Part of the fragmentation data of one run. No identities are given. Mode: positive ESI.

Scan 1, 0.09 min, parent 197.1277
mz,intensity
113.0289,999
155.0751,999
152.9178,640
152.9300,261
136.9262,222
155.9661,211
169.8913,165
113.9542,135
68.0507,105
155.9786,53
141.0838,50
113.9440,45
112.0342,45
80.9453,38
71.9399,36

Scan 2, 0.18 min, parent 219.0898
mz,intensity
98.9714,999
159.0255,325
158.9889,223
54.9856,65
71.9502,29

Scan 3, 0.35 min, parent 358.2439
mz,intensity
341.2028,999
316.9044,167
133.0796,142
147.0946,133
103.0703,131
80.9442,122
89.0564,108
59.0488,90
177.1033,69
341.0816,68
258.9464,42
253.1517,34
221.1306,30
297.1771,26
191.1184,25
275.9240,24

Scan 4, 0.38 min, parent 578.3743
mz,intensity
578.3735,999
561.3416,137
480.9219,94
316.9225,84
136.9398,55
218.9419,53
300.9434,41
133.0853,33
234.9160,29
398.9256,23
496.8942,22
177.1126,20
414.8945,19
147.1001,18
103.0756,18
480.1833,15
292.8735,14
300.9600,14

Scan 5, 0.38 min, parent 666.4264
mz,intensity
666.4241,999
234.9152,118
649.3907,110
316.9243,91
332.8919,85
486.8600,83
648.2242,76
136.9402,75
292.8780,54
444.1430,52
630.2363,47
218.9380,47
588.2183,46
299.1323,43
414.8999,38
308.8578,38
530.2172,37
315.1004,32

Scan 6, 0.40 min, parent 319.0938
mz,intensity
138.9381,999
319.0945,816
136.9402,587
220.9416,527
236.9151,289
218.9434,281
258.9590,35
234.9203,34
274.9106,32
220.9023,31
94.9303,21

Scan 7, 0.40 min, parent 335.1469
mz,intensity
335.1464,999
236.9150,160
136.9399,130
138.9382,124
234.9183,57
274.9302,24

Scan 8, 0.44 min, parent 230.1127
mz,intensity
230.1154,999
195.1453,290
137.0944,142
177.1320,138
119.0841,38

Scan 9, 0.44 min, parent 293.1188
mz,intensity
293.1147,999
112.8963,910
136.9415,114
96.9292,71
251.1650,46
275.1691,36
98.9257,36
211.0748,32
210.8760,31
211.0277,31
192.0392,20
188.9303,20

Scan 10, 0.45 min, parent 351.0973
mz,intensity
351.1019,999
268.9973,115
269.1334,99
186.9926,77
252.9171,73
114.8886,44
104.9905,36
217.0311,35
268.8215,29
253.1205,28
269.0310,19
112.9002,19
269.1062,10
112.8937,9

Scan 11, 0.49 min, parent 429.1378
mz,intensity
429.1408,999
368.9984,382
270.8805,71
360.9591,57
308.9691,47
347.1284,37
368.8561,32
136.9384,23
306.9999,23
298.1227,23
264.9927,22
263.0045,22
89.0604,19
160.9077,17

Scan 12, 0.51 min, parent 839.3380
mz,intensity
453.1658,999
425.1352,420
839.3375,129

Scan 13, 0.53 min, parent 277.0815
mz,intensity
277.0844,999
112.8907,107
148.0514,61
156.9385,42
157.0211,32
98.9779,17

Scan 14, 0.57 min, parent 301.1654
mz,intensity
180.9774,999
113.0601,702
255.1065,498
241.0381,347
266.2162,313
136.9372,249
301.1617,203
241.0955,199
284.1909,144
55.0210,142
240.9740,132
241.0475,132
227.1154,128
181.0084,115
257.0288,102
240.9986,99
129.0106,97
200.0530,90

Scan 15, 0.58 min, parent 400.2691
mz,intensity
400.2676,999
100.1141,603
383.1967,89
83.0853,63
55.0602,50
88.1134,45
340.0026,42
161.1260,14

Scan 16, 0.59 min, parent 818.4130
mz,intensity
415.2106,999
432.2364,456
387.1791,272
818.4060,237
404.2050,134
119.0856,120
281.1378,56
135.0806,30
267.1206,23

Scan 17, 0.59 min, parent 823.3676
mz,intensity
437.1920,999
823.3602,243
409.1604,237
453.1657,28

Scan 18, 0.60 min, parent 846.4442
mz,intensity
415.2094,999
432.2364,467
846.4361,180
119.0859,128
281.1382,97
135.0807,46
397.2003,31
295.1175,30

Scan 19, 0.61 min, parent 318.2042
mz,intensity
113.0604,999
301.1651,303
55.0212,175

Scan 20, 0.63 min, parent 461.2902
mz,intensity
416.2143,999
119.0860,481
120.0890,243
135.0803,136
415.2129,101
282.1415,69
136.0840,64
281.1360,56
444.2114,49
107.0861,25

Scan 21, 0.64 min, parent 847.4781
mz,intensity
415.2108,999
416.2153,958
432.2375,436
433.2416,436
119.0863,155
281.1388,92
135.0809,50
120.0896,46
282.1416,44
295.1175,27
397.1999,20

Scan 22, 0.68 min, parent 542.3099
mz,intensity
542.3110,999
100.1131,123
489.1382,103
443.2090,63
327.1984,59
525.4003,39
119.0866,36
283.1741,31
453.1578,28
525.3765,19
128.1189,18
489.1165,15
443.1928,10
327.2353,9
507.3579,9
133.0886,9
415.1966,8
135.0785,8

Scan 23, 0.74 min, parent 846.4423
mz,intensity
415.2102,999
432.2372,260
846.4390,117
119.0862,100
281.1385,77
135.0808,33
397.2004,21

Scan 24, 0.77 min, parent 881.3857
mz,intensity
467.1820,999
453.1662,181
881.3842,180

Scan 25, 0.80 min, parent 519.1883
mz,intensity
437.1926,999
519.1942,312
459.1720,211
416.2216,34
502.2894,32
459.2020,26
303.1187,24
325.1004,23
415.2069,22

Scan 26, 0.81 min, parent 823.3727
mz,intensity
437.1924,999
823.3776,470
409.1670,352
455.1669,142
453.1664,97
438.1920,63
454.1644,58
408.1888,47
439.1975,35

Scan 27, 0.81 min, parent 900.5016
mz,intensity
486.2971,999
514.3155,418
486.1734,197
485.1660,164
900.5062,80
415.2103,57
100.1123,56
840.3743,55
485.2445,38
485.3358,33
485.1995,28
780.3378,28
484.3021,27
454.1684,27
616.1807,25
514.1809,23
496.3095,22

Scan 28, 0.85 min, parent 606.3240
mz,intensity
606.3295,999
451.1667,536
550.2696,143
395.0968,50
100.1131,46
387.1901,41
433.1466,20
437.1931,18
433.1649,15
377.0829,13
83.0856,13

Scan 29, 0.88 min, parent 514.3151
mz,intensity
514.3152,999
100.1133,405
415.2116,339
119.0863,162
135.0803,41
83.0873,40
281.1379,37
512.6825,12
55.0575,11
397.1995,10

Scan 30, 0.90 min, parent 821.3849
mz,intensity
437.1923,999
407.1819,864
821.3856,429
453.1670,228
407.1262,38

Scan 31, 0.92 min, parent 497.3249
mz,intensity
100.1137,999
398.2031,420
101.1141,406
437.1931,314
119.0860,215
264.1313,194
263.1307,154
83.0871,100
120.0897,80
397.2034,68
84.0907,38

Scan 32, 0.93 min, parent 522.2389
mz,intensity
449.1479,999
393.0876,399
522.2384,192
505.2163,134
337.0231,131
260.9899,47
466.1736,24
437.1881,21

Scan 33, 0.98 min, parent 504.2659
mz,intensity
504.2673,999
443.9940,139
100.1125,103
383.9695,64
119.0869,46
281.2461,33
424.3590,32
487.3924,32
133.0657,27
231.1008,27
417.2140,26
83.0866,21
487.2846,20
459.2766,17
88.0783,17
253.9790,16
487.2331,16
424.3882,15

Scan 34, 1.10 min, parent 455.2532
mz,intensity
455.2523,999
59.0627,530
420.3181,75
100.1157,34
333.1747,33
394.9439,27
105.0761,19
274.9218,15

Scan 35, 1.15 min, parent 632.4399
mz,intensity
366.2758,999
100.1125,211
267.1710,145
632.4401,51
211.1082,39
155.0463,22
533.2505,21

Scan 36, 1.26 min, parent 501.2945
mz,intensity
501.3004,999
59.0617,198
458.2188,86
119.0841,73
440.2199,64
418.2198,28
417.0805,27
458.2462,14

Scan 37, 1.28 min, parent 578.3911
mz,intensity
520.3376,999
578.3857,140
184.0719,131
502.3277,58
104.1073,21

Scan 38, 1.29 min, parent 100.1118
mz,intensity
55.0576,999
83.0872,807
100.1140,726
53.0418,43

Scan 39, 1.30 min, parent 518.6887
mz,intensity
184.0692,999
100.1133,985
455.1870,924
501.3942,776
88.1151,610
185.1519,118

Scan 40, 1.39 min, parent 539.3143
mz,intensity
539.3103,999
521.4187,204
503.4133,95
455.1861,88
502.3304,88
509.7745,83
391.1490,67
104.1052,62
319.1945,35
479.1560,31
486.4073,28
337.2689,26
522.4371,25
100.1128,25
537.6175,22
522.4261,18
479.3027,17
468.3944,17

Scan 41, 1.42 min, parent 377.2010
mz,intensity
317.1777,999
256.9635,168
318.1806,22

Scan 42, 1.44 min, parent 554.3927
mz,intensity
496.3365,999
184.0719,432
554.3870,177
478.3288,44
519.4039,27
537.4111,24

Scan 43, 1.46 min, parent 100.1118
mz,intensity
55.0576,999
83.0875,739
100.1141,651
53.0411,47

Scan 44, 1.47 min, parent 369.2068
mz,intensity
369.2030,999
119.0848,460
268.1629,112
100.1142,76
135.0772,61
352.1756,60
309.1725,56
270.1341,53
159.1139,51
101.1100,32
159.1268,30
327.0820,29
310.1809,28
282.1773,27
267.1591,26
91.0507,23
105.0751,16
59.0683,12

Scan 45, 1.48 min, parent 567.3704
mz,intensity
507.3232,999
567.3646,684
508.2587,354
507.1616,283
365.2022,267
405.2968,221
425.1443,194
507.2719,160
509.3351,142
518.3064,119
550.2789,98
339.1744,77
120.0897,52
550.2548,49
59.0634,48
521.4119,48
518.2968,48
508.3486,47

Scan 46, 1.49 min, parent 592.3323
mz,intensity
592.3323,999
533.2565,194
547.2647,166
119.0850,60
533.2798,39
493.2748,32
413.3317,31
534.3076,27
518.3264,25
534.2704,23
104.1082,23
100.1149,23
413.3151,19
133.0644,17
532.3148,13
413.1849,9
146.9817,9
86.0972,8

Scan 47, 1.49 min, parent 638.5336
mz,intensity
638.5314,999
100.1125,150
534.2863,83
184.0710,77
578.3835,52
521.4121,44
560.3721,37
496.3470,28
580.3651,27
256.2977,26
478.2631,19
578.3516,16
83.0882,14
503.3980,13
539.4063,11
518.3193,11
496.3230,8
621.3992,7

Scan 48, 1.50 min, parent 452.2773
mz,intensity
452.2771,999
100.1129,810
157.1028,123
83.0874,108
435.3028,91
279.2288,73
435.1512,68
435.3484,68
417.3217,67
417.3528,67
399.3224,44
389.3476,43
135.0827,25
353.1764,21

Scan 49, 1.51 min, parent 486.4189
mz,intensity
469.3871,999
433.3680,589
415.3561,502
397.3481,114
367.3533,96
349.3507,91
451.3857,82
291.2315,80
405.3628,76
391.3614,67
486.4142,62
405.3804,54
263.2334,47
409.3577,45
309.2474,35
441.1944,35
369.3423,32
327.2643,32

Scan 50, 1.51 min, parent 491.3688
mz,intensity
491.3690,999
431.1694,107
473.3688,45
392.2591,21
100.1137,16
473.3477,15
251.1540,11
101.1101,7

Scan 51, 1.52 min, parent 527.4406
mz,intensity
527.4370,999
509.2689,775
59.0638,323
510.3070,307
510.2799,207
467.2567,198
367.1966,132
104.1054,128
113.0974,110
184.0704,93
101.1087,92
100.1213,69
518.3307,52
483.1677,50
100.1149,46
299.1192,40
104.1153,23

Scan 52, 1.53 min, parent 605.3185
mz,intensity
605.3238,999
547.3568,753
546.3541,222
59.0653,63
603.4944,62
104.1108,52
184.0742,39
547.3198,30

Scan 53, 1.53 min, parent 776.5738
mz,intensity
776.5677,999
617.1794,544
616.1744,149
591.3497,92
716.2747,63
759.5444,59
718.4293,26
133.0857,24
496.3445,23
615.2242,22
558.1746,18
518.3259,15

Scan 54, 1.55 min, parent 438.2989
mz,intensity
438.3034,999
100.1132,469
239.1489,128
403.3262,64
385.3136,63
339.2080,49
281.2279,36
83.0830,34
421.3659,33
133.0579,25
55.0583,24
318.1869,19
421.3404,16
189.1187,15
318.1705,10

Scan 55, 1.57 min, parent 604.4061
mz,intensity
546.3509,999
184.0719,112
528.3476,58
519.3229,53
587.4265,32
460.2461,29
104.1083,28

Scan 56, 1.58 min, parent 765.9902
mz,intensity
518.3199,999
459.2468,275
765.9852,177
104.1064,24

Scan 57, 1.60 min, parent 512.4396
mz,intensity
327.2009,999
133.0855,252
495.3893,241
89.0605,127
177.1118,116
283.1752,43
221.1384,37
239.1484,33
477.3965,20

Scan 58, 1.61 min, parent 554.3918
mz,intensity
496.3386,999
184.0729,139
554.3925,118
478.3271,79
104.1075,29

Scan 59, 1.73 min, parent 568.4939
mz,intensity
510.3524,999
184.0723,427
568.4892,244
100.1122,92
509.2610,82
492.3510,21
533.4335,21

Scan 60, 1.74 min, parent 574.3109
mz,intensity
557.2898,999
574.3162,567
119.0852,300
421.2027,185
423.2153,147
539.2747,69
271.1333,53
184.0745,49
100.1133,41
289.1429,39
544.3361,35
539.3040,27
133.0634,27
556.3704,27
513.1753,26
171.0460,25
253.1246,24
185.0954,23

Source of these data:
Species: Homo sapiens
Study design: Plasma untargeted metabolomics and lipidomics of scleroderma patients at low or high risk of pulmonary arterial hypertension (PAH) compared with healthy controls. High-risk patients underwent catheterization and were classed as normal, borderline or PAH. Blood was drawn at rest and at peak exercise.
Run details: method: reversed-phase LC-MS, positive mode, QTOF; treatment: peak exercise; material: plasma; clinical group: scleroderma, low risk of PAH
Study: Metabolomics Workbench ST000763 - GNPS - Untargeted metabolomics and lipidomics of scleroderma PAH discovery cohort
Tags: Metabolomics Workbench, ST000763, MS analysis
